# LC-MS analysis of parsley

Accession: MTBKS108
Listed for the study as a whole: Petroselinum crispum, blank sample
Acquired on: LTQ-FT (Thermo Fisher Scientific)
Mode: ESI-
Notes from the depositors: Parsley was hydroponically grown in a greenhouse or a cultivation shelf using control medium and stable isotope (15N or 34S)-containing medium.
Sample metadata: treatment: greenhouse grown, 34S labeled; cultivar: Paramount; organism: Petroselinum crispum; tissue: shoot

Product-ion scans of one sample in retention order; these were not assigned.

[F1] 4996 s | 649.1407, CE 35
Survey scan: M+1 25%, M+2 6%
# Major [>50%]
605.2373

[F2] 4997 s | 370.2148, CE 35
# Major [>50%]
228.2394, 352.3744
# Moderate [10-50%]
149.1100, 202.0064, 205.1384, 220.2257, 227.1299, 255.2906, 342.2477
# Minor [<10%]
150.1473, 203.1470, 206.1014, 213.0538, 215.9462, 229.1493, 257.0752, 285.2177, 313.2763, 324.1637, 355.2516

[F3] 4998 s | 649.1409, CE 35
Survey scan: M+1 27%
# Major [>50%]
605.1234
# Minor [<10%]
631.2950

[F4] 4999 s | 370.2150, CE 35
# Major [>50%]
228.1273, 352.2843
# Moderate [10-50%]
149.0319, 202.1267, 205.1284, 227.0850, 342.2397, 351.3463, 355.4120
# Minor [<10%]
165.1720, 203.0710, 213.0035, 216.2314, 219.1458, 220.1990, 229.1979, 255.2290, 256.3141, 257.2334, 285.2365, 287.1183, 295.2008, 308.0004, 309.1028, 313.2793, 326.0902

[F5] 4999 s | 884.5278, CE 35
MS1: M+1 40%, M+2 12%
# Major [>50%]
786.6784, 840.5365, 866.3115
# Moderate [10-50%]
268.8962, 407.8670, 452.4877, 476.4458, 498.4044, 549.3954, 645.2928, 748.2243, 797.3273, 798.3647, 848.6818, 850.7337

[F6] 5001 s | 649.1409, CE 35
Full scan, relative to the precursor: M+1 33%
# Major [>50%]
605.2163

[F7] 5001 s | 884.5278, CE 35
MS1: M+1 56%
# Major [>50%]
779.9359, 840.5138
# Moderate [10-50%]
436.7935, 483.1486, 536.7208, 551.9260, 624.3247, 635.1779, 795.6176, 801.8465, 816.2203, 820.0630, 824.4380, 863.5950

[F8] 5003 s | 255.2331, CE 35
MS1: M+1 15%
# Major [>50%]
237.2496, 255.2368
# Moderate [10-50%]
183.9864, 193.0642, 211.0748
# Minor [<10%]
149.0012, 152.8580, 167.1506, 195.2262, 227.2259

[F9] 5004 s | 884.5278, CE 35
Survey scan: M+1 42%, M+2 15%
# Major [>50%]
536.3234, 796.6581, 865.8115
# Moderate [10-50%]
368.9645, 439.4414, 474.4767, 554.7077, 606.3134, 726.7189, 776.3481, 786.5447, 800.3268, 810.6656, 837.3270, 848.1628, 867.0186
# Minor [<10%]
452.4221, 839.7935

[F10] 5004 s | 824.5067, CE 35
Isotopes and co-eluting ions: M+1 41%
# Major [>50%]
764.2289, 779.0900, 780.4693, 806.5428
# Moderate [10-50%]
256.0735, 278.1180, 343.1774, 382.2207, 453.2501, 503.3347, 504.5044, 508.0580, 570.5256, 622.6326, 674.8242, 721.3344, 738.7728, 741.0532, 777.8895, 786.9644, 788.5261, 803.7458, 804.8511, 805.7319
# Minor [<10%]
701.0801, 719.8398, 728.7847, 786.3039

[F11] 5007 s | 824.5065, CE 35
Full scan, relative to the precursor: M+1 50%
# Major [>50%]
764.5558, 780.2108
# Moderate [10-50%]
281.2025, 457.2369, 478.1616, 493.3162, 512.5081, 542.6414, 564.1517, 610.7399, 642.1417, 648.3489, 678.3214, 748.6533, 752.8812, 758.8848, 761.6198, 763.4324, 778.3636, 792.2741, 804.9883, 806.3641
# Minor [<10%]
243.1193, 434.0841, 735.8041, 786.4261, 788.6929

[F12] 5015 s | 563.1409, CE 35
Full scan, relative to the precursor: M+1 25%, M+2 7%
# Major [>50%]
269.0142
# Moderate [10-50%]
431.1995
# Minor [<10%]
311.1008, 443.1420

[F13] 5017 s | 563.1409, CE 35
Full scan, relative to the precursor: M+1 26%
# Major [>50%]
269.0226
# Moderate [10-50%]
431.2461
# Minor [<10%]
443.2597

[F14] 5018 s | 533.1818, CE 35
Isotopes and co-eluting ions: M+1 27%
# Major [>50%]
193.0629
# Moderate [10-50%]
339.2526, 515.5695
# Minor [<10%]
178.0578, 285.3082, 301.0993, 310.8816, 411.4827, 439.9940, 474.6833, 487.3229, 488.4191, 489.1797, 489.8160, 495.9870, 497.4233, 501.4608, 506.2488, 514.3240, 517.5535, 518.7641

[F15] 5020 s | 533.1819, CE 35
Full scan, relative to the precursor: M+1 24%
# Major [>50%]
193.0630
# Moderate [10-50%]
339.1747, 489.4177
# Minor [<10%]
178.1389, 298.8600, 337.4138, 341.1588, 342.3755, 487.2075, 515.2726, 517.6284

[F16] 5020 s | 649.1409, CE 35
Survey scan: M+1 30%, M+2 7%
# Major [>50%]
606.1406
# Minor [<10%]
590.2895, 603.4758, 631.6615, 632.4412

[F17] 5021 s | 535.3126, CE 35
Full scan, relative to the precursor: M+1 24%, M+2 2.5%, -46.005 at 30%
# Major [>50%]
489.1685
# Moderate [10-50%]
253.2714
# Minor [<10%]
488.5363, 491.2115, 516.6967

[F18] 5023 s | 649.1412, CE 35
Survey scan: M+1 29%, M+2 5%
# Major [>50%]
605.2022
# Minor [<10%]
631.5162

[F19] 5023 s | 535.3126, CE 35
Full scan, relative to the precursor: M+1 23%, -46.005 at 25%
# Major [>50%]
253.1825, 489.1414
# Minor [<10%]
475.3820

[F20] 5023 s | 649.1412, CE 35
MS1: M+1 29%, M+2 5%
# Major [>50%]
606.3842
# Moderate [10-50%]
605.7055
# Minor [<10%]
433.3107, 479.2807, 589.3277, 604.2720, 632.3439, 641.6299

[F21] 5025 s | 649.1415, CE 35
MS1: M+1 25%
# Major [>50%]
605.2416

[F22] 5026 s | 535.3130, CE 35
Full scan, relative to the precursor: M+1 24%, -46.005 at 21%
# Major [>50%]
253.1947, 489.1725
# Minor [<10%]
300.2665, 343.1257, 488.4736, 499.2581, 517.4411

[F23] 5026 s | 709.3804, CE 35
# Major [>50%]
279.2440
# Moderate [10-50%]
477.2909, 691.4030
# Minor [<10%]
249.2341, 447.2314, 459.2693, 515.1281, 665.4505

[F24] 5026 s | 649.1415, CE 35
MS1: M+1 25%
# Major [>50%]
606.2523
# Moderate [10-50%]
605.3690
# Minor [<10%]
357.0294, 454.3937, 504.7119, 589.7403, 608.8477, 631.1708

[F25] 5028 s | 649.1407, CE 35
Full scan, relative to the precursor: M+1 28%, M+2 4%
# Major [>50%]
605.2244
# Minor [<10%]
603.2775, 631.0087

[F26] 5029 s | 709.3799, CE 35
# Major [>50%]
279.2686
# Moderate [10-50%]
249.2189, 447.2705, 459.2843, 477.3379, 691.4185
# Minor [<10%]
663.1069, 665.3204

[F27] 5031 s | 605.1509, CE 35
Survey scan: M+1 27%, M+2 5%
# Major [>50%]
269.1756, 563.1215
# Moderate [10-50%]
473.1210, 545.1877
# Minor [<10%]
311.1609, 443.1983

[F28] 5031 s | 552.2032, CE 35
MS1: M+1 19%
# Major [>50%]
508.3233
# Moderate [10-50%]
267.9998, 492.2161, 505.4609, 506.3806
# Minor [<10%]
456.1124, 507.2717, 516.2902, 523.5455, 524.2507, 533.5719

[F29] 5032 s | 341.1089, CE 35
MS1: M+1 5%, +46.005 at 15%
# Major [>50%]
179.0783, 323.1898
# Moderate [10-50%]
113.0632, 143.0464, 160.9525, 182.9755, 184.0204, 185.1950, 295.0068, 322.3344, 325.2751
# Minor [<10%]
119.1052, 199.0774, 243.1699, 281.2372, 296.8421, 305.1690, 306.9883, 313.0956, 323.8031

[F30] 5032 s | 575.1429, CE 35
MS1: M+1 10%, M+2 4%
# Major [>50%]
531.1391
# Moderate [10-50%]
484.0408, 484.7528, 501.1789, 507.1965, 519.2165, 528.7431, 529.4330, 555.2728, 556.5562
# Minor [<10%]
224.2273, 278.7646, 283.1658, 284.1375, 299.2451, 329.1975, 430.8125, 455.1160, 457.1772, 460.3330, 485.3833, 490.0919, 508.2018, 513.3696, 514.4125, 520.6009, 532.9703, 537.1465

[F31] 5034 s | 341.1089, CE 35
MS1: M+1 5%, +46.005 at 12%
# Major [>50%]
178.9792, 323.2504
# Moderate [10-50%]
112.9348, 118.8545, 142.9666, 148.9754, 183.0597, 184.0290, 243.2009, 297.2810, 305.1619, 325.2841
# Minor [<10%]
125.0736, 198.0027, 213.0714, 270.2147, 276.2718, 281.1906, 283.1891, 295.1415, 296.2687, 309.2328, 312.8644, 326.2393

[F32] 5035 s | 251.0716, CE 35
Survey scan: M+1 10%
# Major [>50%]
223.1764
# Moderate [10-50%]
97.0686, 160.8515, 165.0296, 179.1986, 203.2394, 222.0346, 232.9244, 235.0949, 236.0735
# Minor [<10%]
118.1331, 174.0241, 195.0814, 214.8130

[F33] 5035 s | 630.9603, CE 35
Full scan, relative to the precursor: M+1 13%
# Major [>50%]
280.9258, 330.9813, 381.0909, 563.2333
# Moderate [10-50%]
269.2048, 318.8991, 341.3918, 370.4531, 431.0650, 484.4095, 485.7000, 501.6875, 512.2734, 527.9394, 529.5411, 571.2572, 572.2814, 585.2463, 612.5817, 613.4242
# Minor [<10%]
270.9749, 282.0230, 349.0872, 485.0297, 487.3620, 597.3712, 603.7803, 611.0538

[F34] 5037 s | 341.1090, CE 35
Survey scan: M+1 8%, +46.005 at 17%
# Major [>50%]
179.0432
# Moderate [10-50%]
142.9842, 161.0855, 183.0218, 183.9605, 243.1386, 295.2231, 297.2239, 323.2882, 325.2456
# Minor [<10%]
100.9562, 113.0160, 118.9579, 185.0347, 199.0594, 296.0779, 311.2741, 321.1225, 335.1740, 337.2371

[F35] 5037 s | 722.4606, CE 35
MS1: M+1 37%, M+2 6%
# Major [>50%]
662.4683
# Moderate [10-50%]
676.6240
# Minor [<10%]
675.9387, 707.3708

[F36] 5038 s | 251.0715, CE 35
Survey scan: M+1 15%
# Major [>50%]
207.1769, 223.2579, 233.2318
# Moderate [10-50%]
195.1196, 206.1226, 208.1845, 209.0557, 222.1818, 232.0133, 234.9837
# Minor [<10%]
165.0679, 188.7907, 221.1812

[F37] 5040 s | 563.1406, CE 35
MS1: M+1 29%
# Major [>50%]
269.0212
# Moderate [10-50%]
431.2574
# Minor [<10%]
443.2054

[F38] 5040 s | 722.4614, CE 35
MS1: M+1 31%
# Major [>50%]
662.3852
# Moderate [10-50%]
676.2820
# Minor [<10%]
704.6425

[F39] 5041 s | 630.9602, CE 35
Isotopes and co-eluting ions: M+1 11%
# Major [>50%]
281.1188, 563.2480
# Moderate [10-50%]
250.0625, 269.0947, 317.0797, 319.1490, 331.0197, 337.3967, 378.2183, 381.0020, 415.0171, 431.0468, 584.2991, 585.1324, 587.1866, 593.5057, 595.0814, 601.0858, 613.2747
# Minor [<10%]
218.9743, 428.7683, 453.2648, 456.7324, 486.2152, 500.4644, 510.2407, 571.6773, 602.2280

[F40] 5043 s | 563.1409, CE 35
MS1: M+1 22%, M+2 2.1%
# Major [>50%]
269.1144
# Moderate [10-50%]
431.1972
# Minor [<10%]
311.2007, 443.2769

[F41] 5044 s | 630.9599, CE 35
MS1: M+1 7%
# Major [>50%]
563.2655
# Moderate [10-50%]
221.0303, 281.2149, 319.2010, 331.0325, 368.2178, 369.3008, 381.1135, 415.2651, 430.9213, 461.2041, 483.9534, 485.0710, 521.1989, 550.9798, 559.2580, 570.9724, 584.6795, 585.2823, 587.1566, 588.0691, 613.2462
# Minor [<10%]
279.3078, 321.0137, 400.9777, 486.2765, 544.6567, 594.2267

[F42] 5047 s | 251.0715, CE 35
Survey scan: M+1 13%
# Major [>50%]
206.9356
# Moderate [10-50%]
179.1203, 195.1195, 209.2101, 223.1682, 233.1431, 234.8235
# Minor [<10%]
149.0467, 162.9726, 203.0622, 204.8359, 208.0860

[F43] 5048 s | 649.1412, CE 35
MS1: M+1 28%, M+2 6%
# Major [>50%]
605.1083
# Minor [<10%]
589.0828, 603.0755, 631.3220

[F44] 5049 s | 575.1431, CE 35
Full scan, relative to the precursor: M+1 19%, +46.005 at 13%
# Major [>50%]
531.0790
# Moderate [10-50%]
501.1415
# Minor [<10%]
457.1476, 518.9504, 554.9353, 557.4597

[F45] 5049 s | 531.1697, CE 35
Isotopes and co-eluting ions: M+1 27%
# Major [>50%]
487.3004
# Moderate [10-50%]
485.1940
# Minor [<10%]
281.0366, 331.0859, 339.1869, 341.1837, 457.2009, 495.2230, 496.1271, 501.1381

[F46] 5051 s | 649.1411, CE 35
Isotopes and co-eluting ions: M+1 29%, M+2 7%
# Major [>50%]
605.1966
# Minor [<10%]
563.3715, 602.3138, 603.1618, 631.2747

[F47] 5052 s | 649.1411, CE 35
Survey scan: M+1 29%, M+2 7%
# Major [>50%]
606.1885
# Moderate [10-50%]
485.5133, 587.5629, 631.2003
# Minor [<10%]
380.9739, 444.3318, 446.4641, 455.1179, 517.0613, 535.2109, 550.3004, 555.8174, 561.4388, 603.9001, 615.3399, 620.0051, 622.7944, 632.7234

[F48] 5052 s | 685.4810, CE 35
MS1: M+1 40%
# Major [>50%]
279.2911
# Moderate [10-50%]
255.2417, 280.3402, 423.2996
# Minor [<10%]
424.2459, 668.0413

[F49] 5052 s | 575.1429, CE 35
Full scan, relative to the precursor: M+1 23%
# Major [>50%]
531.1576
# Moderate [10-50%]
501.1619
# Minor [<10%]
457.3751, 487.0191, 519.2689, 528.9655, 557.5561

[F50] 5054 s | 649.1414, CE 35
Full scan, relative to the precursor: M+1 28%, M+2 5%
# Major [>50%]
605.2421
# Minor [<10%]
602.7889

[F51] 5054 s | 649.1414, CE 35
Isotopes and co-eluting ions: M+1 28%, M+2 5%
# Major [>50%]
606.3079
# Moderate [10-50%]
604.2951
# Minor [<10%]
432.7684, 522.0124, 581.3611, 582.2042, 586.6649, 590.7734, 598.7405, 605.3326, 613.5235, 614.2376, 631.2767
